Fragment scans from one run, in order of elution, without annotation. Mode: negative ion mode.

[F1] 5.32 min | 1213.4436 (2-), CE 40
166.5587: 6, 170.3264: 6, 181.9629: 6, 186.0764: 11, 198.0397: 25, 214.0714: 159, 215.0742: 7, 216.0507: 40, 224.8460: 9, 229.8357: 6, 256.0821: 7, 258.0605: 15, 299.4688: 7, 300.0711: 28, 303.3483: 14, 303.3835: 8, 303.4733: 8, 318.0858: 10, 451.9553: 7, 560.6366: 7, 678.2496: 7, 902.3073: 7, 1113.9041: 13, 1195.5820: 10, 1204.9056: 16, 1213.4376: 999

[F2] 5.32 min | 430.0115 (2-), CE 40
78.9578: 999, 134.0461: 23, 214.8609: 21, 230.8545: 38, 564.0042: 20, 781.0637: 61

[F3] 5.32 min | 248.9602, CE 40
68.9948: 36, 72.9919: 48, 81.0134: 34, 87.0074: 43, 92.9944: 38, 101.0197: 65, 112.9843: 956, 116.9947: 59, 118.9938: 51, 119.0494: 122, 125.0023: 38, 126.9035: 53, 135.0439: 199, 137.0593: 59, 144.9896: 52, 145.0095: 79, 160.9846: 35, 163.0392: 212, 164.9963: 98, 165.0153: 57, 178.9951: 80, 181.0498: 999, 185.0028: 45, 185.0226: 64, 188.9987: 36, 203.0311: 96, 208.9855: 52, 228.9924: 91

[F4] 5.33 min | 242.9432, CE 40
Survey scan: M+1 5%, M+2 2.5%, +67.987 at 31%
68.9945: 70, 87.0075: 62, 92.9942: 42, 96.9717: 27, 116.9269: 29, 118.9648: 161, 128.9955: 238, 130.9919: 77, 135.0055: 62, 146.9601: 745, 154.9937: 38, 171.0065: 42, 174.9551: 999, 175.0007: 44, 178.9931: 42, 182.9878: 34, 194.9875: 34, 198.9998: 96, 202.9949: 27, 220.9127: 144

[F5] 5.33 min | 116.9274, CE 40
73.0284: 7, 99.9246: 167, 100.9247: 19, 116.9277: 999

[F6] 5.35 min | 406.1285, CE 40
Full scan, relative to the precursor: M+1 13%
78.9578: 190, 90.9922: 157, 124.0397: 282, 126.0266: 155, 127.0503: 255, 128.0347: 308, 167.0450: 208, 176.0376: 167, 199.0729: 294, 220.2366: 999, 259.0733: 208, 330.1137: 317, 376.1194: 501, 406.1294: 624

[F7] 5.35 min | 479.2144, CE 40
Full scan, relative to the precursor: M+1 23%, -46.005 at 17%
55.9489: 149, 78.9579: 446, 88.0391: 386, 116.0711: 206, 128.0342: 416, 129.1127: 149, 224.8479: 241, 227.1033: 340, 323.8425: 178, 323.9074: 163, 378.2995: 182, 444.1772: 218, 461.2082: 401, 479.2205: 999

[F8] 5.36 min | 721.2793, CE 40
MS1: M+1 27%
69.0376: 76, 96.0078: 115, 98.0233: 98, 127.0502: 105, 128.0346: 132, 149.0322: 89, 162.8204: 71, 180.1008: 81, 186.1225: 65, 234.9295: 80, 241.0941: 162, 334.1368: 781, 352.1499: 303, 449.1651: 253, 554.9559: 78, 582.2743: 88, 677.3409: 74, 680.9315: 77, 691.2690: 163, 715.0091: 78, 721.2736: 999

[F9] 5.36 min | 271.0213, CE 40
92.9945: 870, 99.0041: 261, 109.0280: 379, 111.0051: 560, 116.0500: 241, 116.9275: 251, 116.9947: 470, 126.9991: 245, 128.9954: 367, 136.9847: 280, 142.9923: 350, 147.0052: 634, 162.9985: 430, 166.9926: 320, 167.0104: 487, 181.8982: 407, 183.9118: 427, 187.0002: 250, 203.0818: 849, 204.0285: 379, 206.9874: 504, 207.0065: 257, 207.0247: 292, 225.0636: 268, 230.9868: 274, 251.0164: 280, 257.9139: 261, 271.0233: 999

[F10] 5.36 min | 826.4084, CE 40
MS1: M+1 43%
78.9579: 369, 88.0389: 306, 96.0078: 319, 97.9356: 149, 113.0345: 172, 127.0500: 394, 128.0350: 199, 145.0611: 182, 184.1072: 159, 224.8565: 197, 345.1919: 165, 427.8677: 165, 461.4051: 173, 680.3398: 244, 808.3982: 588, 826.4105: 999

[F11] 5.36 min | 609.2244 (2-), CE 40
95.0238: 193, 96.0080: 133, 113.0343: 165, 119.0488: 58, 127.0494: 75, 130.0602: 95, 162.0537: 84, 167.0437: 85, 169.0719: 184, 180.0644: 54, 184.0718: 139, 187.0834: 114, 220.4193: 73, 220.4454: 56, 275.1117: 68, 293.1247: 143, 422.1805: 101, 430.1634: 72, 447.1850: 100, 452.1890: 81, 574.2112: 54, 578.2015: 102, 585.2088: 57, 591.2424: 253, 600.2186: 643, 600.7203: 300, 609.2244: 999, 748.2415: 53

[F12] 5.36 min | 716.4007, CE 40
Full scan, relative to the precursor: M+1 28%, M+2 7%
78.9577: 66, 109.0401: 43, 113.0710: 165, 116.0494: 54, 116.0705: 329, 118.0648: 52, 127.0501: 298, 128.0344: 110, 165.1029: 62, 170.0963: 73, 198.1246: 60, 202.1237: 67, 214.0866: 469, 218.0836: 422, 218.1105: 88, 224.1062: 54, 226.1554: 137, 243.1831: 103, 263.1390: 74, 295.8151: 52, 374.1766: 62, 376.2773: 49, 411.9175: 56, 446.1048: 50, 698.4022: 96, 716.4063: 999

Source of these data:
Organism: Edwardsiella tarda
Mass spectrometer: Agilent 6470A
Medium: M9 minimal medium
Material: Bacterial cells
Time: 5 h
Strain: ATCC 15947
Treatment: exogenous L-arginine
This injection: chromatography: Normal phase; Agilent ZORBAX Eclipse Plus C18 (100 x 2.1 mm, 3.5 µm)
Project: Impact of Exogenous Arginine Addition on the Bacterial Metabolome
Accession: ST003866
